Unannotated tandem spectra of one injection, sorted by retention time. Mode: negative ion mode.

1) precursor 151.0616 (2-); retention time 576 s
{"mzs": [65.0133, 65.9972, 66.0084, 66.0336, 67.0289, 68.0129, 68.0240, 80.0490, 81.0445, 82.0287, 82.0400, 83.0239, 85.0393, 94.0397, 97.0394, 98.0235, 108.0553, 109.0395, 110.0241, 110.0348, 110.0424, 121.0396, 121.0502, 123.0551, 124.0389, 124.0503, 133.0398, 151.0621],
 "intensities": [31, 25, 21, 17, 39, 20, 10, 11, 35, 39, 73, 100, 13, 24, 13, 11, 31, 93, 38, 42, 15, 17, 17, 27, 21, 76, 19, 33]}

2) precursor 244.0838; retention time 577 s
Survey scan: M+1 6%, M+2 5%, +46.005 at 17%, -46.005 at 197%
{"mzs": [65.0132, 82.0397, 83.0235, 91.0286, 105.9536, 106.0393, 109.0394, 119.0245, 121.0395, 132.0555, 133.0401, 133.0509, 134.0341, 135.0542, 137.0343, 148.0503, 160.0505, 175.0613, 176.0435, 201.0765, 217.0725, 244.0850],
 "intensities": [50, 54, 48, 28, 28, 82, 28, 40, 29, 43, 28, 43, 30, 26, 73, 50, 58, 46, 32, 31, 100, 80]}

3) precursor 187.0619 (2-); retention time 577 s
{"mzs": [65.0133, 65.9973, 66.0086, 89.0137, 91.0290, 105.0444, 106.0399, 107.0242, 116.0239, 117.0443, 118.0390, 119.0242, 121.0508, 121.0600, 130.0397, 132.0557, 133.0395, 133.0508, 142.0397, 144.0555, 145.0394, 145.0511, 146.0344, 146.0715, 147.0429, 157.0509, 160.0503, 187.0611],
 "intensities": [28, 14, 11, 6, 15, 11, 15, 5, 6, 11, 14, 14, 37, 5, 10, 15, 44, 15, 11, 11, 10, 17, 16, 11, 12, 9, 100, 58]}

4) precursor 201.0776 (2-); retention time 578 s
{"mzs": [65.0133, 65.9973, 66.0085, 82.0399, 91.0288, 92.0241, 105.0446, 106.0400, 118.0400, 119.0241, 120.0553, 121.0396, 130.0395, 132.0556, 133.0395, 133.0503, 142.0402, 144.0555, 147.0552, 147.0667, 156.0559, 159.0667, 160.0502, 161.0583, 171.0671, 174.0648, 174.0787, 201.0761],
 "intensities": [39, 16, 18, 26, 16, 11, 15, 25, 12, 12, 14, 15, 12, 37, 28, 13, 15, 16, 33, 15, 14, 19, 38, 15, 13, 100, 20, 73]}

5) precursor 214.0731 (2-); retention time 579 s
{"mzs": [65.0133, 65.9976, 82.0399, 91.0292, 105.0447, 106.0399, 118.0400, 119.0238, 130.0401, 131.0358, 132.0557, 133.0508, 134.0348, 144.0554, 145.0400, 145.0513, 146.0349, 148.0507, 157.0513, 160.0506, 171.0670, 172.0627, 173.0466, 173.0826, 186.0780, 187.0619, 187.0993, 214.0731],
 "intensities": [31, 13, 19, 12, 11, 45, 12, 18, 22, 11, 19, 13, 22, 35, 13, 17, 22, 13, 21, 63, 28, 21, 18, 12, 14, 100, 17, 51]}

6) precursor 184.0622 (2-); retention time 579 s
{"mzs": [52.5122, 63.2765, 65.0133, 65.9973, 68.0128, 70.3576, 89.0132, 91.0289, 97.0403, 106.0396, 115.0290, 116.0239, 116.9273, 130.0397, 131.0356, 132.0557, 133.9035, 142.0400, 143.0352, 144.0430, 156.0560, 157.0509, 158.0341, 169.0378, 184.0638],
 "intensities": [2, 2, 18, 3, 3, 2, 5, 6, 2, 8, 11, 7, 5, 19, 4, 3, 2, 6, 5, 11, 4, 100, 3, 3, 14]}

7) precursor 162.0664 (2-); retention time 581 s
{"mzs": [65.0132, 65.9972, 66.0085, 67.0289, 68.0129, 81.0443, 82.0398, 91.0287, 92.0238, 93.0445, 94.0283, 94.0396, 97.0393, 105.0444, 106.0397, 107.0236, 109.0391, 119.0478, 119.0594, 120.0555, 121.0394, 121.0504, 132.0560, 135.0189, 135.0550, 135.0665, 136.0504, 162.0659],
 "intensities": [47, 22, 11, 22, 11, 17, 25, 28, 12, 10, 11, 11, 10, 13, 10, 10, 10, 12, 10, 70, 49, 47, 22, 11, 81, 20, 11, 100]}

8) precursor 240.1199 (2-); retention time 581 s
{"mzs": [71.0681, 106.0396, 108.0397, 122.0233, 123.0271, 130.0409, 137.0346, 138.0385, 150.0189, 151.0215, 151.0499, 152.0446, 153.0496, 165.0612, 167.0753, 179.0274, 191.0268, 193.7927, 196.1163, 197.1201, 213.0776, 222.1147],
 "intensities": [4, 4, 6, 8, 6, 3, 93, 100, 4, 3, 6, 54, 58, 3, 3, 3, 3, 3, 9, 59, 6, 9]}

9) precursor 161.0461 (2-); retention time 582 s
{"mzs": [65.0133, 65.9973, 66.0085, 67.0289, 81.0445, 82.0397, 91.0290, 92.0244, 93.0442, 96.0557, 104.0239, 106.0401, 107.0238, 110.0711, 118.0396, 119.0237, 119.0602, 120.0191, 120.0556, 121.0271, 131.0348, 132.9799, 133.0399, 133.0506, 134.0348, 134.0711, 143.0348, 161.0457],
 "intensities": [34, 18, 9, 8, 6, 6, 32, 12, 5, 15, 7, 21, 14, 6, 12, 16, 20, 19, 19, 19, 6, 10, 6, 9, 100, 7, 7, 44]}

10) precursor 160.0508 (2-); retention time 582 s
{"mzs": [65.0133, 65.9973, 66.0085, 67.0288, 68.0127, 81.0444, 82.0284, 82.0397, 89.0133, 91.0290, 92.0126, 92.0239, 105.0445, 106.0400, 107.0239, 107.0431, 118.0285, 118.0397, 119.0239, 120.0316, 120.0427, 130.0400, 131.9832, 132.0554, 133.0394, 133.0506, 142.0402, 160.0501],
 "intensities": [16, 11, 7, 3, 3, 5, 3, 4, 3, 22, 3, 6, 4, 18, 3, 3, 7, 12, 13, 7, 10, 7, 6, 10, 55, 100, 6, 35]}

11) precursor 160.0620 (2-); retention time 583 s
{"mzs": [58.1843, 65.0133, 65.9972, 66.0084, 77.0136, 81.0447, 82.0398, 89.0134, 91.0290, 92.0132, 92.0243, 105.0447, 106.0400, 107.0237, 117.0442, 118.0289, 118.0399, 119.0241, 120.0331, 120.0430, 130.0399, 131.9839, 132.0555, 133.0397, 133.0510, 142.0401, 145.0269, 160.0627],
 "intensities": [3, 13, 9, 8, 4, 5, 4, 4, 25, 4, 6, 5, 18, 3, 3, 4, 10, 13, 8, 8, 7, 4, 9, 58, 100, 5, 3, 5]}

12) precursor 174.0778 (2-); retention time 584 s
{"mzs": [65.0133, 65.9974, 66.0086, 81.0446, 82.0398, 91.0292, 92.0240, 105.0447, 106.0401, 118.9654, 119.0238, 120.0192, 120.0553, 121.0403, 131.0350, 132.0556, 133.0396, 133.0509, 134.0589, 146.0708, 146.9601, 147.0184, 147.0302, 147.0551, 147.0667, 148.0504, 156.0553, 174.0788],
 "intensities": [33, 9, 13, 6, 24, 17, 7, 18, 23, 20, 6, 6, 6, 6, 6, 36, 18, 18, 29, 7, 100, 6, 11, 24, 46, 7, 7, 8]}

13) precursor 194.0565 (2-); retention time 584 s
{"mzs": [59.6974, 65.0132, 68.0129, 82.0287, 82.0396, 83.0236, 91.0290, 94.0285, 98.0228, 106.0398, 109.0393, 110.0230, 110.0348, 118.7151, 121.0397, 123.0554, 123.0658, 124.0500, 137.0344, 140.0239, 140.0444, 151.0499, 151.0619, 152.0452, 152.0818, 154.0271, 167.0336, 167.0573],
 "intensities": [9, 12, 68, 11, 27, 26, 100, 12, 9, 16, 17, 13, 19, 9, 48, 19, 13, 23, 15, 19, 9, 17, 9, 10, 9, 10, 40, 12]}

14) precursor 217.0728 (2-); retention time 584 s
{"mzs": [65.0133, 65.9970, 66.0087, 68.0129, 81.0445, 82.0397, 83.0236, 92.0241, 105.0447, 106.0398, 121.0504, 122.0348, 132.0554, 133.0398, 133.0506, 134.0349, 144.0561, 147.0662, 148.0502, 149.0455, 160.0498, 163.0489, 163.0625, 174.0657, 175.0624, 176.0446, 190.0616, 217.0727],
 "intensities": [52, 55, 36, 52, 54, 79, 41, 37, 38, 80, 42, 47, 38, 39, 62, 79, 38, 55, 93, 43, 41, 44, 43, 36, 37, 39, 100, 87]}

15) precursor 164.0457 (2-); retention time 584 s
{"mzs": [65.0133, 65.9973, 66.0084, 67.0288, 68.0128, 81.0446, 82.0398, 83.0239, 91.0290, 94.0399, 95.0240, 105.0444, 106.0395, 109.0395, 119.0237, 120.0553, 121.0393, 121.0504, 122.0346, 122.0551, 122.0707, 123.0548, 134.0345, 136.0499, 137.0349, 137.0539, 146.0348, 164.0447],
 "intensities": [39, 54, 27, 25, 21, 33, 85, 49, 72, 28, 42, 23, 23, 35, 24, 26, 38, 59, 76, 32, 22, 23, 25, 28, 100, 23, 21, 71]}

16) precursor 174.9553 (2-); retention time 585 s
{"mzs": [65.0133, 65.9973, 67.0289, 68.0128, 81.0447, 82.0399, 91.0289, 92.0240, 93.0084, 95.0239, 105.0446, 106.0399, 107.0240, 118.0400, 118.9651, 120.0555, 121.0397, 122.0347, 132.0556, 133.0396, 133.0508, 134.0349, 145.0508, 146.9602, 147.0659, 148.0506, 157.0515, 174.9551],
 "intensities": [10, 7, 3, 4, 4, 4, 8, 4, 5, 3, 7, 11, 5, 5, 22, 3, 9, 3, 7, 14, 6, 19, 4, 100, 4, 34, 5, 8]}

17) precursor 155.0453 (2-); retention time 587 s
{"mzs": [51.8737, 52.9054, 52.9081, 65.0132, 72.3658, 83.0237, 84.0081, 84.0441, 89.0131, 93.0561, 95.3678, 98.0237, 101.0133, 104.2392, 106.3737, 112.0509, 113.0130, 113.0348, 128.0243, 128.0340, 128.8110, 133.7331, 137.0338],
 "intensities": [12, 12, 15, 29, 12, 19, 12, 20, 32, 12, 12, 21, 50, 13, 11, 19, 18, 24, 100, 20, 16, 14, 17]}

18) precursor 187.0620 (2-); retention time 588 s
{"mzs": [65.0133, 65.9972, 66.0086, 81.0446, 91.0290, 105.0443, 106.0400, 107.0237, 117.0445, 118.0398, 119.0238, 120.0551, 121.0508, 122.0542, 130.0393, 132.0557, 133.0399, 133.0505, 134.0345, 142.0397, 144.0553, 145.0506, 146.0349, 146.0710, 147.0426, 157.0508, 160.0501, 187.0609],
 "intensities": [25, 15, 12, 8, 18, 12, 19, 9, 10, 13, 15, 8, 40, 7, 14, 12, 43, 9, 7, 11, 12, 23, 20, 7, 14, 14, 100, 62]}

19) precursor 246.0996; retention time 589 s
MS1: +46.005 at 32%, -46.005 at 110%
{"mzs": [82.0396, 83.0239, 134.0350, 135.0551, 148.0498, 152.0457, 203.0942, 219.0888, 246.1020],
 "intensities": [97, 100, 75, 67, 63, 71, 63, 90, 73]}

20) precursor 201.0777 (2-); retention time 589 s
{"mzs": [65.0134, 65.9974, 66.0087, 81.0448, 82.0399, 91.0290, 92.0242, 105.0447, 106.0398, 118.0403, 119.0240, 120.0554, 121.0393, 121.0501, 130.0401, 132.0553, 133.0396, 142.0399, 144.0560, 147.0553, 148.0507, 156.0560, 159.0668, 160.0502, 171.0670, 174.0644, 174.0790, 201.0759],
 "intensities": [42, 20, 17, 13, 33, 26, 16, 16, 40, 15, 16, 14, 19, 14, 18, 53, 24, 15, 14, 36, 15, 17, 27, 37, 13, 100, 27, 78]}

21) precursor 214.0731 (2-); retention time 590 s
{"mzs": [65.0132, 65.9973, 66.0086, 68.0129, 82.0400, 91.0289, 92.0239, 105.0447, 106.0398, 109.0393, 118.0401, 119.0238, 130.0401, 132.0555, 134.0349, 144.0548, 145.0509, 146.0349, 157.0514, 160.0505, 171.0662, 172.0505, 172.0630, 173.0465, 186.0769, 187.0616, 187.0988, 214.0727],
 "intensities": [31, 13, 11, 10, 16, 14, 11, 16, 37, 11, 12, 11, 19, 15, 18, 28, 19, 21, 13, 59, 20, 16, 17, 20, 12, 100, 13, 53]}

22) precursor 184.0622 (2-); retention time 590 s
{"mzs": [52.5096, 65.0133, 81.0445, 82.0396, 89.0133, 90.0087, 91.0290, 92.0240, 106.0399, 113.0346, 115.0290, 116.0243, 116.9272, 130.0400, 130.0502, 131.0352, 132.0557, 142.0399, 143.0352, 144.0428, 156.0558, 157.0510, 169.0383, 184.0635],
 "intensities": [2, 17, 2, 2, 4, 2, 6, 2, 6, 2, 11, 7, 4, 19, 3, 3, 3, 6, 5, 11, 2, 100, 4, 17]}

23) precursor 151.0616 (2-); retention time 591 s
{"mzs": [65.0133, 65.9972, 66.0086, 66.0336, 67.0289, 68.0130, 68.0243, 80.0493, 81.0445, 82.0285, 82.0399, 83.0238, 94.0398, 96.0555, 98.0347, 106.0400, 108.0558, 109.0394, 109.0506, 110.0238, 110.0348, 121.0509, 123.0552, 124.0400, 124.0504, 133.0394, 133.0510, 151.0617],
 "intensities": [22, 11, 16, 13, 39, 18, 12, 11, 30, 29, 64, 100, 25, 12, 16, 11, 25, 90, 15, 26, 35, 20, 21, 18, 78, 18, 15, 33]}

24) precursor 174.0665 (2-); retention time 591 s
{"mzs": [65.0133, 65.9974, 66.0087, 81.0447, 82.0398, 91.0290, 92.0242, 104.0241, 105.0448, 106.0399, 108.0557, 118.9650, 120.0556, 121.0400, 121.0507, 131.0349, 132.0555, 133.0397, 133.0510, 134.0586, 146.0715, 146.9601, 147.0190, 147.0291, 147.0553, 147.0669, 156.0554, 174.0637],
 "intensities": [31, 8, 12, 6, 18, 18, 10, 4, 17, 18, 5, 22, 4, 5, 5, 6, 42, 22, 16, 27, 6, 100, 5, 13, 19, 45, 5, 27]}

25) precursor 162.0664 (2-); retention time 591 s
{"mzs": [65.0133, 65.9973, 66.0084, 67.0290, 68.0130, 81.0446, 82.0399, 91.0291, 92.0243, 93.0081, 93.0445, 94.0284, 94.0397, 105.0446, 109.0395, 119.0599, 120.0452, 120.0555, 121.0395, 121.0507, 132.0558, 134.0348, 134.0711, 135.0188, 135.0552, 135.0667, 136.0508, 162.0658],
 "intensities": [41, 26, 11, 23, 11, 25, 25, 34, 14, 13, 12, 11, 10, 12, 13, 18, 10, 61, 54, 35, 21, 13, 10, 11, 69, 15, 12, 100]}

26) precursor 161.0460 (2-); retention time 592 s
{"mzs": [65.0133, 65.9974, 66.0086, 67.0291, 81.0446, 91.0290, 92.0129, 92.0241, 93.0447, 96.0555, 104.0242, 106.0401, 107.0240, 110.0713, 118.0404, 119.0240, 119.0603, 120.0190, 120.0555, 121.0271, 131.0353, 132.9802, 133.0398, 133.0511, 134.0347, 134.0716, 143.0349, 161.0457],
 "intensities": [32, 21, 8, 7, 7, 27, 7, 12, 6, 16, 10, 18, 14, 6, 12, 16, 24, 16, 21, 19, 6, 8, 8, 11, 100, 12, 6, 43]}

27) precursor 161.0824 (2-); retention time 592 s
{"mzs": [50.0023, 65.0133, 65.9974, 66.0085, 66.0338, 67.0289, 82.0401, 91.0291, 92.0129, 92.0240, 93.0081, 93.0442, 96.0553, 104.0242, 106.0399, 107.0240, 118.0391, 119.0236, 119.0601, 120.0192, 120.0556, 121.0269, 121.0373, 131.0351, 133.0509, 134.0348, 134.0711, 161.0828],
 "intensities": [5, 36, 22, 10, 9, 13, 7, 33, 8, 11, 6, 6, 14, 11, 18, 16, 8, 19, 27, 18, 22, 24, 6, 6, 9, 100, 14, 38]}

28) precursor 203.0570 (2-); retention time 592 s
{"mzs": [65.0132, 65.9974, 68.0131, 81.0447, 82.0398, 83.0239, 91.0289, 105.0445, 106.0401, 107.0239, 108.0558, 109.0399, 119.0243, 120.0558, 121.0402, 123.0548, 132.0555, 133.0394, 133.0510, 134.0350, 134.0713, 148.0509, 149.0347, 161.0451, 162.0662, 176.0438, 176.0806, 203.0570],
 "intensities": [93, 55, 34, 37, 52, 44, 43, 40, 66, 37, 31, 43, 45, 53, 34, 33, 84, 43, 84, 52, 43, 50, 45, 31, 56, 100, 83, 62]}

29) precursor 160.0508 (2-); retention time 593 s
{"mzs": [65.0133, 65.9973, 66.0086, 68.0127, 77.0135, 81.0445, 82.0397, 89.0133, 91.0289, 92.0126, 92.0240, 103.0288, 105.0444, 106.0400, 117.0449, 118.0284, 118.0397, 119.0240, 120.0316, 120.0428, 130.0399, 131.9838, 132.0553, 133.0394, 133.0507, 134.0347, 142.0396, 160.0500],
 "intensities": [11, 8, 6, 3, 3, 4, 4, 3, 22, 3, 4, 3, 3, 17, 3, 4, 8, 14, 6, 10, 5, 4, 8, 51, 100, 3, 4, 32]}

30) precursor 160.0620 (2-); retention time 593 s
{"mzs": [58.1839, 65.0133, 65.9974, 66.0086, 77.0135, 81.0444, 82.0284, 82.0397, 89.0136, 91.0289, 92.0241, 105.0447, 106.0399, 107.0239, 107.0356, 107.0434, 117.0448, 118.0288, 118.0399, 119.0240, 120.0333, 120.0430, 130.0405, 131.9838, 132.0555, 133.0395, 133.0509, 142.0403],
 "intensities": [3, 16, 9, 9, 3, 6, 2, 6, 3, 25, 5, 5, 19, 3, 3, 3, 3, 7, 11, 16, 8, 8, 3, 5, 9, 57, 100, 4]}

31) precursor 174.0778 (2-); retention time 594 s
{"mzs": [65.0133, 65.9972, 66.0085, 68.0128, 81.0445, 82.0399, 91.0289, 92.0242, 105.0448, 106.0401, 118.9654, 119.0238, 120.0549, 121.0503, 131.0350, 132.0442, 132.0553, 133.0394, 133.0506, 134.0588, 146.0714, 146.9601, 147.0186, 147.0294, 147.0549, 147.0664, 148.0503, 174.0787],
 "intensities": [31, 7, 16, 6, 8, 20, 15, 8, 22, 21, 17, 6, 6, 6, 8, 6, 40, 14, 18, 27, 8, 100, 6, 8, 23, 51, 6, 12]}

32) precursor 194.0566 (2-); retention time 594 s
{"mzs": [58.0285, 65.0134, 65.9974, 68.0129, 81.0444, 82.0398, 83.0237, 91.0290, 94.0287, 95.0237, 106.0399, 109.0397, 110.0232, 110.0350, 121.0394, 121.0490, 123.0552, 123.0656, 124.0504, 126.0299, 135.0552, 140.0242, 150.0544, 151.0496, 152.0456, 154.0271, 166.0615, 167.0347],
 "intensities": [10, 15, 13, 62, 13, 26, 27, 100, 13, 13, 27, 16, 9, 15, 48, 10, 21, 11, 28, 11, 11, 11, 8, 13, 9, 13, 9, 29]}

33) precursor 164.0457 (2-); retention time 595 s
{"mzs": [65.0133, 65.9973, 66.0085, 67.0290, 68.0129, 81.0446, 82.0399, 83.0240, 91.0290, 94.0284, 94.0397, 95.0239, 105.0446, 106.0400, 107.0241, 109.0395, 119.0240, 120.0557, 121.0395, 121.0507, 122.0349, 122.0552, 122.0712, 123.0186, 123.0558, 136.0503, 137.0347, 164.0455],
 "intensities": [40, 55, 24, 29, 24, 38, 97, 49, 72, 19, 24, 49, 24, 27, 28, 30, 22, 28, 36, 52, 76, 27, 21, 22, 27, 29, 100, 69]}

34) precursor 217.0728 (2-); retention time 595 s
{"mzs": [65.0133, 65.9973, 68.0131, 81.0446, 82.0399, 83.0239, 91.0293, 105.0441, 106.0399, 107.0237, 109.0396, 121.0509, 132.0552, 133.0398, 133.0505, 134.0347, 135.0549, 144.0554, 147.0551, 147.0663, 148.0506, 158.0340, 162.0655, 163.0490, 175.0618, 190.0588, 190.0782, 217.0696],
 "intensities": [50, 52, 34, 35, 100, 34, 31, 27, 60, 53, 28, 36, 40, 38, 37, 47, 35, 41, 31, 41, 82, 27, 41, 39, 51, 93, 30, 85]}

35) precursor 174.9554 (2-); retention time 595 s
{"mzs": [65.0133, 65.9973, 67.0289, 68.0129, 81.0446, 82.0398, 91.0289, 92.0244, 93.0084, 105.0444, 106.0399, 107.0241, 118.0398, 118.9652, 120.0553, 121.0395, 122.0345, 130.0395, 132.0556, 133.0394, 133.0508, 134.0349, 145.0508, 146.9602, 147.0667, 148.0506, 157.0515, 174.9552],
 "intensities": [16, 8, 5, 5, 5, 7, 11, 7, 5, 10, 15, 10, 8, 23, 5, 15, 4, 4, 13, 20, 10, 27, 6, 100, 5, 48, 9, 10]}

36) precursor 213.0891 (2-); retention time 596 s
{"mzs": [65.0133, 66.0086, 82.0398, 83.0239, 91.0292, 92.0243, 105.0450, 106.0398, 116.0242, 118.0393, 120.0553, 121.0509, 130.0400, 132.0556, 133.0508, 144.0557, 145.0508, 147.0665, 159.0549, 159.0675, 161.0811, 171.0668, 172.0484, 172.0623, 186.0471, 186.0653, 186.0788, 213.0905],
 "intensities": [36, 32, 14, 37, 12, 13, 10, 45, 11, 14, 19, 27, 23, 18, 19, 46, 12, 20, 22, 40, 11, 100, 11, 24, 11, 41, 44, 27]}

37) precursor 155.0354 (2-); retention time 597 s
{"mzs": [52.9071, 58.0284, 64.7149, 65.0132, 68.0127, 82.0399, 84.0443, 85.0394, 86.0232, 89.0131, 96.0077, 98.0231, 101.0131, 109.0397, 110.0235, 110.0354, 112.0505, 113.0130, 113.0341, 118.1352, 125.0344, 128.0244, 137.0338, 155.0351],
 "intensities": [4, 2, 2, 4, 2, 3, 5, 3, 3, 7, 2, 4, 8, 2, 3, 3, 5, 2, 2, 2, 2, 16, 2, 100]}

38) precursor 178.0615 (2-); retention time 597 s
{"mzs": [65.0134, 65.9974, 67.0291, 68.0130, 81.0446, 82.0399, 91.0291, 95.0240, 97.0397, 106.0400, 107.0238, 108.0558, 109.0399, 110.0350, 118.0398, 119.0240, 121.0396, 124.0508, 133.0396, 135.0555, 135.0663, 136.0506, 137.0349, 148.0502, 151.0498, 151.0619, 160.0509, 178.0602],
 "intensities": [35, 32, 24, 25, 37, 100, 22, 30, 21, 23, 25, 27, 64, 28, 19, 36, 29, 18, 20, 33, 19, 58, 34, 24, 65, 54, 19, 69]}

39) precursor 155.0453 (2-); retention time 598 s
{"mzs": [52.9073, 58.0288, 65.0132, 68.0126, 68.8453, 69.3174, 74.1027, 82.0397, 83.0239, 84.0441, 87.0159, 89.0132, 96.0077, 98.0234, 98.0349, 98.5103, 101.0132, 102.0089, 109.0385, 110.0346, 112.0394, 112.0503, 113.0341, 128.0245, 141.5915, 165.4536],
 "intensities": [15, 15, 28, 12, 10, 10, 12, 16, 22, 24, 13, 37, 26, 16, 16, 11, 38, 11, 12, 12, 18, 19, 22, 100, 10, 11]}

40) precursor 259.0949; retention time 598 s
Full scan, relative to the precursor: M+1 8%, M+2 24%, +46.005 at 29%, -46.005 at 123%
{"mzs": [57.9197, 65.0133, 68.0127, 82.0398, 83.0238, 106.0399, 109.0402, 118.0398, 120.0556, 121.0397, 148.0502, 176.0448, 189.0779, 216.0877, 232.0847, 259.0924],
 "intensities": [37, 48, 39, 55, 100, 62, 47, 47, 46, 54, 60, 41, 61, 42, 49, 55]}

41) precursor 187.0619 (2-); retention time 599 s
{"mzs": [65.0133, 65.9972, 66.0085, 68.0130, 81.0445, 91.0291, 105.0444, 106.0400, 107.0238, 117.0445, 118.0398, 119.0241, 121.0507, 130.0403, 132.0554, 133.0398, 133.0508, 134.0342, 142.0399, 144.0557, 145.0394, 145.0503, 146.0349, 146.0710, 147.0423, 157.0509, 160.0502, 187.0610],
 "intensities": [31, 17, 12, 8, 6, 20, 10, 17, 8, 10, 15, 13, 37, 14, 15, 47, 8, 6, 12, 11, 6, 22, 17, 8, 13, 10, 100, 58]}

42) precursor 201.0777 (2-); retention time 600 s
{"mzs": [65.0134, 65.9973, 66.0086, 81.0448, 82.0399, 91.0291, 92.0243, 105.0443, 106.0401, 121.0394, 121.0507, 131.0602, 132.0555, 133.0396, 133.0507, 142.0403, 146.0716, 147.0552, 147.0669, 156.0560, 158.0717, 159.0664, 160.0503, 161.0583, 171.0668, 174.0646, 174.0788, 201.0761],
 "intensities": [36, 18, 16, 13, 24, 29, 15, 15, 30, 20, 16, 14, 42, 34, 14, 14, 16, 33, 17, 16, 13, 28, 41, 17, 15, 100, 20, 78]}

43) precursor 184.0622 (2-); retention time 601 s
{"mzs": [52.5111, 65.0134, 89.0131, 90.0084, 91.0291, 106.0399, 115.0291, 116.0241, 116.9275, 129.0441, 130.0399, 131.0356, 132.0554, 142.0399, 143.0355, 144.0434, 156.0550, 157.0509, 184.0622],
 "intensities": [2, 17, 3, 3, 4, 6, 10, 6, 2, 3, 20, 2, 3, 9, 6, 10, 3, 100, 15]}

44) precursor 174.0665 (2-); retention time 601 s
{"mzs": [65.0133, 65.9972, 66.0084, 68.0130, 82.0397, 91.0290, 92.0239, 105.0447, 106.0398, 118.9652, 119.0237, 120.0186, 120.0549, 121.0395, 132.0555, 133.0394, 133.0508, 134.0586, 146.0345, 146.0718, 146.9602, 147.0184, 147.0300, 147.0548, 147.0665, 148.0506, 156.0551, 174.0642],
 "intensities": [35, 11, 14, 6, 22, 19, 12, 21, 26, 18, 7, 7, 10, 6, 47, 23, 24, 34, 6, 8, 100, 6, 12, 32, 54, 6, 8, 43]}

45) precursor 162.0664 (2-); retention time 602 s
{"mzs": [65.0133, 65.9972, 66.0086, 67.0290, 68.0129, 79.0289, 81.0446, 82.0398, 91.0292, 92.0241, 93.0444, 94.0282, 94.0401, 105.0448, 106.0400, 109.0395, 117.0446, 119.0602, 120.0555, 121.0394, 121.0506, 132.0554, 135.0184, 135.0551, 135.0665, 136.0503, 147.0423, 162.0656],
 "intensities": [44, 25, 10, 19, 14, 9, 25, 23, 34, 12, 10, 12, 11, 11, 10, 15, 9, 14, 69, 51, 47, 25, 16, 81, 18, 17, 10, 100]}

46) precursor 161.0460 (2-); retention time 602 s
{"mzs": [65.0133, 65.9974, 66.0086, 67.0289, 81.0445, 82.0398, 91.0290, 92.0129, 92.0241, 93.0445, 96.0555, 104.0239, 106.0401, 107.0240, 108.0551, 118.0397, 119.0237, 119.0602, 120.0192, 120.0555, 121.0271, 132.9801, 133.0393, 133.0507, 134.0347, 134.0712, 143.0349, 161.0456],
 "intensities": [43, 18, 10, 10, 6, 6, 30, 6, 13, 7, 15, 10, 19, 15, 6, 13, 17, 26, 19, 19, 20, 9, 7, 14, 100, 10, 7, 47]}

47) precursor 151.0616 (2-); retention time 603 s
{"mzs": [65.0133, 65.9973, 66.0086, 66.0336, 67.0290, 68.0129, 68.0243, 81.0446, 82.0284, 82.0398, 83.0239, 94.0398, 96.0556, 97.0395, 108.0556, 109.0395, 110.0237, 110.0348, 110.0426, 121.0395, 121.0507, 122.0348, 123.0552, 124.0403, 124.0504, 133.0398, 133.0506, 151.0616],
 "intensities": [26, 17, 17, 13, 34, 22, 14, 35, 25, 51, 100, 26, 10, 11, 25, 84, 27, 43, 14, 16, 17, 9, 16, 15, 59, 16, 16, 38]}

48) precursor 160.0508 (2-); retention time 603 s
{"mzs": [58.1839, 65.0133, 65.9972, 66.0085, 67.0290, 81.0447, 82.0400, 89.0134, 91.0290, 92.0130, 92.0239, 105.0446, 106.0399, 107.0241, 107.0433, 117.0446, 118.0288, 118.0399, 119.0240, 120.0319, 120.0431, 130.0400, 131.9834, 132.0556, 133.0396, 133.0510, 142.0399, 160.0502],
 "intensities": [3, 16, 8, 9, 4, 5, 5, 3, 27, 4, 6, 5, 19, 3, 3, 4, 5, 13, 14, 7, 10, 5, 4, 8, 54, 100, 4, 34]}

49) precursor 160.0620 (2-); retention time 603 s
{"mzs": [65.0132, 65.9972, 66.0086, 67.0289, 77.0130, 81.0444, 82.0396, 89.0130, 90.0336, 91.0290, 92.0243, 105.0442, 106.0399, 107.0234, 107.0430, 117.0441, 118.0285, 118.0395, 119.0240, 120.0315, 120.0427, 130.0401, 131.9831, 132.0557, 133.0393, 133.0505, 142.0397, 160.0624],
 "intensities": [12, 9, 8, 2, 2, 5, 4, 3, 3, 22, 6, 4, 17, 4, 2, 3, 5, 11, 15, 6, 11, 6, 4, 9, 46, 100, 4, 5]}

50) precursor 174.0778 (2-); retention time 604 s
{"mzs": [65.0133, 65.9974, 66.0086, 67.0287, 81.0444, 82.0398, 91.0292, 92.0240, 105.0447, 106.0398, 107.0350, 118.9651, 119.0235, 120.0191, 120.0554, 121.0397, 131.0350, 132.0446, 132.0554, 133.0394, 133.0507, 134.0588, 146.0710, 146.9602, 147.0300, 147.0549, 147.0664, 174.0790],
 "intensities": [31, 6, 9, 5, 5, 21, 19, 8, 17, 27, 7, 22, 5, 6, 7, 5, 8, 6, 39, 18, 21, 27, 7, 100, 12, 20, 50, 9]}

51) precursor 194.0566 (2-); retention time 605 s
{"mzs": [58.0287, 67.0291, 68.0129, 81.0445, 82.0399, 83.0239, 91.0290, 94.0287, 96.0082, 97.0396, 98.0235, 106.0398, 109.0396, 110.0345, 121.0398, 121.0492, 123.0552, 124.0399, 124.0505, 125.0344, 130.0404, 136.0506, 140.0244, 151.0497, 151.0620, 167.0345, 167.0574, 176.0457],
 "intensities": [14, 12, 91, 12, 31, 25, 100, 16, 10, 15, 11, 23, 22, 20, 58, 14, 23, 12, 31, 12, 11, 13, 13, 15, 15, 44, 11, 14]}

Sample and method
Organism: Homo sapiens
Acquired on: Thermo Q Exactive HF hybrid Orbitrap
Method: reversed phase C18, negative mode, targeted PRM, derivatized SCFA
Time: mid-childhood
Clinical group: no peanut allergy
Material: stool
Sample: treatment: control_mid-childhood; chromatography: Reversed phase; Acquity BEH C18 (150 x 2mm, 1.7um)
Dataset: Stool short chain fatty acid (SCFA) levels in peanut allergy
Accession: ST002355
